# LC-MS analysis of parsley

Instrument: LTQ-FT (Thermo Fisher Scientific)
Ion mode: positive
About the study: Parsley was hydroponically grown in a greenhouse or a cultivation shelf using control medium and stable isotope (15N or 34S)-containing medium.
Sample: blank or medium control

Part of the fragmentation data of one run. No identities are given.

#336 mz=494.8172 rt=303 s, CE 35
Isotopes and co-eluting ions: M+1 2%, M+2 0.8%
mz_array = [453.7747,470.5379,471.4537]
intensity_array = [100,2,9]

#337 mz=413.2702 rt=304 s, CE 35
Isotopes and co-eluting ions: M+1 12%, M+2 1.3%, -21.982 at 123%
mz_array = [130.8689,161.0957,170.9389,189.2392,194.8692,269.0388,272.1501,295.1708,301.2519,308.7124,339.3986,348.7040,367.1660,371.7216,372.7243,384.1561,386.2877,392.1073,394.7816,396.0671,399.0403,399.9793]
intensity_array = [17,14,17,16,18,14,17,14,100,21,15,19,15,67,18,14,14,16,65,22,38,20]

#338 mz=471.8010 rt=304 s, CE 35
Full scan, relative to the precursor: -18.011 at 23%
mz_array = [176.9294,217.8632,241.9823,245.0829,384.3487,391.9284,400.2099,410.4480,412.2164,415.0723,428.8674,430.1275,430.9175,442.4693,447.4838,448.3573,453.2302,454.2148,454.8575,457.7194,460.1909,464.7934]
intensity_array = [7,44,13,15,9,13,15,16,11,19,27,100,15,11,21,9,34,24,9,28,19,20]

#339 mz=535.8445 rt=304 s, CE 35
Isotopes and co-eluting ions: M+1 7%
mz_array = [207.1884,265.3024,267.0529,280.9047,283.3422,298.9279,328.2726,353.3745,376.9162,389.2304,396.0334,398.1162,427.2688,475.3876,476.4655,494.8868,512.5943,517.2552,518.2900,519.2365,520.2075,526.2869]
intensity_array = [2,3,25,29,5,5,7,4,14,7,2,16,3,2,3,4,2,3,10,100,8,15]

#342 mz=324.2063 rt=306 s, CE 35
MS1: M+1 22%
mz_array = [212.1621,268.1523]
intensity_array = [3,100]

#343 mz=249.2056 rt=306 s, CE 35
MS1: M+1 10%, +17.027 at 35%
mz_array = [101.0345,116.9735,132.9358,134.9911,136.9785,173.1615,174.9388,191.0495,193.1479,203.0598,207.9661,221.0379,231.0843]
intensity_array = [6,12,2,2,2,100,8,1,4,10,2,3,8]

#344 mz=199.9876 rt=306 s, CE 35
mz_array = [111.0867,158.8982,176.8812,181.0428]
intensity_array = [1,100,1,1]

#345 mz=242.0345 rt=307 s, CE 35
mz_array = [94.8988,96.9137,109.0047,109.9124,112.9559,120.9169,123.0421,126.8880,135.0119,148.9626,153.0450,157.1680,195.9561,197.0977,200.8446,205.1790,206.2021,213.9250,221.2762,223.2283,224.0341,224.9953]
intensity_array = [3,5,7,2,3,2,8,5,6,3,2,2,2,2,100,11,2,11,6,4,12,3]

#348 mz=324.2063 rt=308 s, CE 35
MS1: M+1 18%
mz_array = [212.1139,268.1411]
intensity_array = [3,100]

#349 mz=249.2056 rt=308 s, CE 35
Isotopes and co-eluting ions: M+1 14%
mz_array = [97.0497,100.9028,114.8636,117.0006,132.9610,172.9806,174.9897,191.0858,192.9397,203.1119,207.9547,221.0121,230.9715]
intensity_array = [1,7,28,12,2,100,8,2,2,11,2,2,10]

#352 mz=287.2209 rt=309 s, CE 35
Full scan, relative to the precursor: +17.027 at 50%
mz_array = [124.8513,149.1488,160.8817,162.8479,174.9597,183.1108,187.1046,188.8610,196.8933,199.1038,207.0518,222.8875,225.0316,230.9270,239.1673,240.9839,246.0738,259.2956,259.9287,263.8119,269.0394,270.1827]
intensity_array = [16,7,13,17,47,10,12,20,8,34,9,24,35,6,26,40,38,12,10,9,100,14]

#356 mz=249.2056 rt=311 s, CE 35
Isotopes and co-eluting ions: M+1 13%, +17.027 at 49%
mz_array = [100.9227,114.9179,116.9147,123.0426,132.9441,158.9531,161.0459,173.0802,174.8003,191.0271,192.9944,202.9879,207.1623,208.0508,213.0267,221.0160,231.0537]
intensity_array = [7,34,13,1,2,2,1,100,6,1,4,13,1,2,2,6,10]

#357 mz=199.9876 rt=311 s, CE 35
mz_array = [82.9039,111.0675,122.0305,158.8534,182.1136]
intensity_array = [1,2,1,100,2]

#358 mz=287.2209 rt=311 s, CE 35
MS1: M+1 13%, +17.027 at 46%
mz_array = [109.1053,111.0022,124.9803,149.0500,159.0906,174.9765,187.0395,188.9896,199.0406,207.0549,212.7863,215.0146,223.0623,224.9124,241.0176,245.1378,246.0571,246.7372,263.7863,269.1167,270.1337,275.9636]
intensity_array = [10,22,38,37,14,51,14,17,18,37,15,24,18,79,15,57,48,9,13,100,23,14]

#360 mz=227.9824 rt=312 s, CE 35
mz_array = [186.9717,191.1714,193.1339,209.1477,210.0712,211.1979]
intensity_array = [100,3,1,3,2,1]

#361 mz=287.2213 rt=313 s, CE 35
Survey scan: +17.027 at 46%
mz_array = [110.9399,122.8745,124.8853,148.9258,152.9095,155.1979,186.8179,189.0448,199.0180,207.0732,215.1515,223.0383,224.8469,227.2303,239.1732,241.0042,243.8801,245.8807,246.8191,251.1473,269.2495,270.3248]
intensity_array = [5,6,16,6,5,5,8,8,9,6,13,8,48,4,5,9,4,46,9,7,100,5]

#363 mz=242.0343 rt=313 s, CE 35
mz_array = [72.8823,82.9275,85.0290,109.0635,110.0937,119.0808,120.9959,123.1067,134.9585,165.0650,170.9307,185.0469,195.1013,198.0086,200.8647,202.9125,205.1562,206.2287,223.1393,224.1368,225.0300,229.9366]
intensity_array = [2,3,2,11,3,2,5,3,10,3,1,3,2,3,100,1,8,10,13,17,5,3]

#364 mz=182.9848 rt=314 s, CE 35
mz_array = [104.9725,122.9846,141.8926,164.9482]
intensity_array = [1,2,100,1]

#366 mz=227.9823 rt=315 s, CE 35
mz_array = [169.0976,186.9485,191.2217,193.1994,209.0132,210.0688,211.0056]
intensity_array = [1,100,1,2,3,3,1]

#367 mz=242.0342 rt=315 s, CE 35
mz_array = [81.0124,109.1006,121.1006,122.9955,135.0030,139.0984,140.0024,149.0366,149.8934,163.0735,170.8629,180.0413,196.0713,200.9555,205.1277,206.1759,210.0286,212.1649,218.8887,223.2047,224.1777,225.2684]
intensity_array = [8,4,9,10,10,2,2,3,2,3,2,2,7,100,11,4,2,3,6,22,24,2]

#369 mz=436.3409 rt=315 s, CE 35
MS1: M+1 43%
mz_array = [148.9686,166.9689,279.1293,390.9620,391.9351,392.9348,394.9279,413.1397,416.0296,418.1860,419.3297]
intensity_array = [3,3,5,100,3,1,3,2,1,4,2]

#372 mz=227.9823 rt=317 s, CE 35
mz_array = [186.8480,191.1089,193.1605,210.1178,211.1604]
intensity_array = [100,2,1,1,1]

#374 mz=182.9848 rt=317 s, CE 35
mz_array = [122.9356,141.8266,165.0991]
intensity_array = [2,100,1]

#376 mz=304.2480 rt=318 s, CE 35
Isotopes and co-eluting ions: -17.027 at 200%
mz_array = [116.1358,163.2014,202.0976,224.9628,226.2170,258.3183,259.0807,262.8373,263.9603,267.9481,276.9711,280.0714,280.8037,283.1654,285.9823,286.8055,292.1866]
intensity_array = [1,3,1,1,1,8,10,100,26,2,3,2,20,8,17,52,6]

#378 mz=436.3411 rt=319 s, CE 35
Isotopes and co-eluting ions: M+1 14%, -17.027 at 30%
mz_array = [149.0024,278.8238,374.8448,389.8275,390.9992,418.9026]
intensity_array = [4,2,1,2,100,2]

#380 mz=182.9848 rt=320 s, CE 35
mz_array = [123.0551,141.8873,159.9046]
intensity_array = [2,100,1]

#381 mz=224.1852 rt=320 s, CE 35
mz_array = [177.9504,182.9239,203.9715,207.0109,208.0337,209.9439]
intensity_array = [2,100,1,66,8,1]

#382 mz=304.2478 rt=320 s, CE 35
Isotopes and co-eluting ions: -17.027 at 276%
mz_array = [140.8975,181.0657,198.9240,218.8901,222.9141,224.9270,258.0814,259.0296,260.2103,262.7864,263.9343,280.8108,281.9021,283.2768,286.0676,286.7813,292.1177,293.1256,294.8523]
intensity_array = [2,1,7,6,1,1,8,10,2,100,17,24,2,5,15,39,3,2,2]

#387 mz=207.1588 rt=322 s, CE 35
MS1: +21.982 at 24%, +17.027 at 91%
mz_array = [88.9848,101.0135,107.0713,132.9808,145.1161,149.1636,151.0743,160.8764,165.9758,178.8286,189.1014]
intensity_array = [21,2,1,50,32,1,100,3,2,1,10]

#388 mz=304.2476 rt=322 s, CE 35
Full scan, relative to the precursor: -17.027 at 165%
mz_array = [124.0742,160.9699,170.1554,191.7977,199.0851,213.1562,241.2993,246.2679,258.0794,258.8541,262.9383,263.9152,276.9149,280.9063,281.8617,283.6988,285.9828,286.8617,289.0224,292.2546,292.9930]
intensity_array = [1,1,2,1,7,1,3,1,10,18,100,30,2,13,4,10,11,51,1,7,4]

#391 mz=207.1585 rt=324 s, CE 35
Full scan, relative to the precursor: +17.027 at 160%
mz_array = [88.9532,100.9847,107.0418,119.0625,123.0709,133.0305,137.0715,145.0419,148.9159,150.9945,161.0171,165.9408,179.0795,186.0325,189.0433]
intensity_array = [24,1,3,2,2,48,2,34,1,100,3,3,2,1,7]

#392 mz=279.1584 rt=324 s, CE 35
mz_array = [94.9943,109.0247,141.9181,148.9944,165.1214,166.9620,175.0623,187.1649,201.1447,204.8539,206.9345,218.9962,221.1206,223.1937,232.8268,233.9007,235.9089,238.0299,243.2395,251.1324,252.9229,261.1263]
intensity_array = [3,2,3,50,3,14,2,3,5,100,2,2,2,3,5,3,2,3,3,5,2,25]

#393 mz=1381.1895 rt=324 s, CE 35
mz_array = [1289.5588,1364.9862]
intensity_array = [69,100]

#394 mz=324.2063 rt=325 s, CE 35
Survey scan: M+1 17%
mz_array = [212.0866,213.0891,268.1260,269.1695,280.0869,282.8804,283.9734,307.1408]
intensity_array = [1,5,45,100,1,2,1,4]

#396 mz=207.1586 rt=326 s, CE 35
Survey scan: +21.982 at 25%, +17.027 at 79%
mz_array = [82.8897,89.0069,100.9359,106.9922,119.1184,123.0011,133.0654,145.0429,151.0667,160.9941,162.9731,165.0733,165.9772,171.0168,179.0312,189.0696]
intensity_array = [1,20,3,2,2,2,54,33,100,4,1,2,4,1,3,12]

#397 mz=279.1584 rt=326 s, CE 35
mz_array = [120.9184,135.1709,149.0519,166.9934,173.1773,177.2009,201.0415,203.1392,204.7588,207.0351,219.1713,221.2039,223.2318,233.0587,237.0960,237.9243,243.1410,251.2072,258.9721,261.1562,262.1776,262.9211]
intensity_array = [2,2,32,13,2,3,3,3,100,4,2,4,2,5,3,5,3,2,2,16,2,3]

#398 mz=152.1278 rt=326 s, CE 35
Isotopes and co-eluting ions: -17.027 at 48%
mz_array = [71.9576,90.1054,105.9873,107.9777,109.1482,109.9790,111.0418,120.0291,123.9708,130.9281,133.9771,134.9513]
intensity_array = [2,5,4,6,4,7,9,1,8,7,11,100]

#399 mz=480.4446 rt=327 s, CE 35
mz_array = [175.9371,318.6786,350.1286,367.7888,401.0667,407.7104,424.2936,434.0837,439.0782,451.8042,462.0016,462.9619]
intensity_array = [28,69,13,17,17,20,23,100,37,30,30,28]

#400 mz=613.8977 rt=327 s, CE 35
mz_array = [233.0064,287.0193,356.0858,357.3144,358.3483,490.5982,491.2789,568.5317,572.4705,578.6907,595.6727]
intensity_array = [31,29,100,60,61,15,25,58,37,11,51]

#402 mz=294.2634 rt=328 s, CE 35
mz_array = [238.2817,248.9821,252.8918,253.9509,275.9272]
intensity_array = [2,100,10,2,4]

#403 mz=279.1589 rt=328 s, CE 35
mz_array = [111.0652,131.1730,147.0615,148.9251,167.0401,182.7918,201.0456,203.0869,204.8849,209.1057,218.9653,219.8963,221.0129,232.9926,234.9700,237.9669,243.2078,249.2602,251.1584,255.7469,261.0965,263.0956]
intensity_array = [2,2,4,34,15,2,4,3,100,3,2,2,3,5,2,14,5,2,4,3,17,2]

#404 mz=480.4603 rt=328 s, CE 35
mz_array = [350.1104,372.9258,400.2133,418.8831,421.2497,422.9168,436.8219,437.9846,444.9287,449.1171,461.7090,462.8640,464.1438]
intensity_array = [42,72,14,12,9,20,22,40,18,38,100,71,49]

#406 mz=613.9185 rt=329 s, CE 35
mz_array = [352.7787,356.2605,357.1689,358.2368,484.0464,533.8823,552.9009,567.7574,602.5761]
intensity_array = [39,14,100,27,39,19,47,19,59]

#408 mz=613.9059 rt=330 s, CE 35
mz_array = [266.9596,357.3696,358.3300,496.1233,497.0778,534.9764,551.8827,554.9177,568.0627,572.0202,583.0070,595.6271,599.6550]
intensity_array = [23,74,51,19,23,31,37,31,100,62,70,100,48]

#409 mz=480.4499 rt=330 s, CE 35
mz_array = [335.0118,388.1779,397.9803,399.8899,416.9279,421.6582,434.1536,436.7089,438.8758,445.2498,462.3520,463.1939,465.8820,468.5436,476.5069]
intensity_array = [20,15,18,26,19,49,52,19,100,47,30,23,65,65,15]

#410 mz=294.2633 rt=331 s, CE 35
mz_array = [173.0498,238.1691,249.1127,252.8887,253.9036,275.9571,277.1224]
intensity_array = [2,1,100,10,1,7,2]

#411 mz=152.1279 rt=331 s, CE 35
mz_array = [71.9710,94.9640,107.0228,111.0961,115.9185,120.0080,123.9362,134.1509,135.0998,139.9870]
intensity_array = [7,3,3,2,2,3,2,18,100,3]

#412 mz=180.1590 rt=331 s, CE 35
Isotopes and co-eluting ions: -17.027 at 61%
mz_array = [73.9904,95.8791,120.8369,133.9280,136.0144,138.0000,138.9448,148.0350,150.0446,152.0557,156.8010,160.1270,162.0536,163.0331,171.2198]
intensity_array = [1,3,1,2,5,33,52,1,1,12,7,5,31,100,1]

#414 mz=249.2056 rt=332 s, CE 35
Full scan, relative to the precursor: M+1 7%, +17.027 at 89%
mz_array = [100.9060,114.9717,116.9665,132.9926,173.0301,174.8692,191.0103,193.1098,203.1216,207.9066,231.1330]
intensity_array = [6,33,12,3,100,9,1,3,4,2,8]

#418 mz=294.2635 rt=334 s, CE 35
mz_array = [173.0068,235.1128,249.0348,252.9316,265.7368,276.1037,276.9924]
intensity_array = [2,1,100,8,1,8,1]

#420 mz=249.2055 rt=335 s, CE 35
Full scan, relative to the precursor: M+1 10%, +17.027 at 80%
mz_array = [100.9913,114.9065,116.9194,132.9684,173.0040,175.0931,191.0609,193.0554,203.0840,207.8629,220.8769,230.9826]
intensity_array = [7,33,14,2,100,9,2,2,4,3,2,9]

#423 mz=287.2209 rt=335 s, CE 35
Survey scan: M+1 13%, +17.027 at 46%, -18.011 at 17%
mz_array = [111.0250,142.1794,147.0009,160.9334,162.8813,171.1241,174.9619,177.0699,188.8215,191.1862,199.1416,205.1614,222.8641,224.9594,227.2849,241.9875,245.7202,246.8732,258.8041,264.9992,269.1445,270.1234]
intensity_array = [12,6,6,27,8,8,56,8,18,6,21,6,23,33,10,8,52,19,13,9,100,29]

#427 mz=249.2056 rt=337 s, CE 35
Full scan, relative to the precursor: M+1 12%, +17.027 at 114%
mz_array = [100.9157,115.0032,116.9543,132.9631,134.8899,172.9433,174.9729,193.0981,202.9715,207.9738,221.0970,231.0035]
intensity_array = [7,27,15,2,1,100,5,2,4,1,1,10]

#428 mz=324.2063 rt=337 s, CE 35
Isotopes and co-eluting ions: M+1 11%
mz_array = [212.1578,268.1103,278.9791]
intensity_array = [4,100,1]

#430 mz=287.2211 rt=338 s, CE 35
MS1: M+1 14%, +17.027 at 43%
mz_array = [141.1220,161.0449,162.1220,162.8162,187.2096,196.8205,199.1228,201.0292,203.1330,213.1049,223.1472,224.9656,226.0067,227.2732,229.0721,241.0402,245.9452,264.0062,268.3167,269.2008,270.1046,273.3367]
intensity_array = [8,32,12,13,20,11,35,27,16,29,30,49,14,19,41,16,49,8,8,100,15,17]

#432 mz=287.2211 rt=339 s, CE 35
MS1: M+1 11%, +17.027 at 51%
mz_array = [111.0366,124.9317,145.0684,159.1822,160.9522,175.0122,185.2381,186.9808,188.9662,198.9855,211.0806,216.1606,223.1283,225.0332,227.1909,241.0628,242.1221,245.1905,246.0060,258.9990,269.1485,270.1495]
intensity_array = [21,21,30,15,49,59,21,27,33,28,22,16,39,79,18,42,17,25,100,25,94,45]

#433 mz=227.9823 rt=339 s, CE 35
mz_array = [186.9088,191.1193,193.1618,209.1167,210.0967,211.0314]
intensity_array = [100,1,2,2,3,2]

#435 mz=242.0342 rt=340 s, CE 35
mz_array = [80.9487,85.0214,94.9708,96.9703,108.9752,135.1190,136.1228,149.0914,150.0945,157.1440,186.2405,195.1660,196.0603,197.2429,199.0402,200.9008,205.2081,213.7678,223.2718,224.0794,225.1254,226.9057]
intensity_array = [3,4,2,5,10,9,4,3,2,2,2,3,4,9,6,100,11,3,19,15,5,2]

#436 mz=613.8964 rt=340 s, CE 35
mz_array = [222.9606,269.8944,356.1765,356.9066,358.0826,359.3710,456.2166,567.8777,571.9349,584.5047,596.2330,605.0682]
intensity_array = [35,51,91,54,71,100,61,57,91,42,70,92]

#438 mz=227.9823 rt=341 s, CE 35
mz_array = [169.1072,186.8865,191.1467,193.2434,209.0531,210.0598,211.1877]
intensity_array = [2,100,3,1,2,3,2]

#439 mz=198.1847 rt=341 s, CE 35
mz_array = [70.9134,71.9653,78.9936,80.9586,82.9557,85.9435,93.0288,95.0199,96.9807,100.0231,106.9688,109.0408,110.9608,114.0484,121.0601,123.1367,124.9769,128.0828,134.8803,153.9203,163.1286,180.1510]
intensity_array = [15,21,17,51,99,25,36,45,100,34,60,17,47,39,62,10,24,29,11,10,17,29]

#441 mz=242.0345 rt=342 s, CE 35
mz_array = [81.0701,97.0626,102.8955,109.0004,112.9852,120.9677,123.0090,135.0333,148.9387,154.2022,156.9815,165.1135,185.1842,195.9764,200.9335,205.2398,206.1768,207.1848,211.9578,224.1975,225.0178,227.2132]
intensity_array = [6,2,2,14,8,3,4,12,5,3,3,3,3,12,100,14,12,5,3,13,4,5]

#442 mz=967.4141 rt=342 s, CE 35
mz_array = [840.4835]
intensity_array = [100]
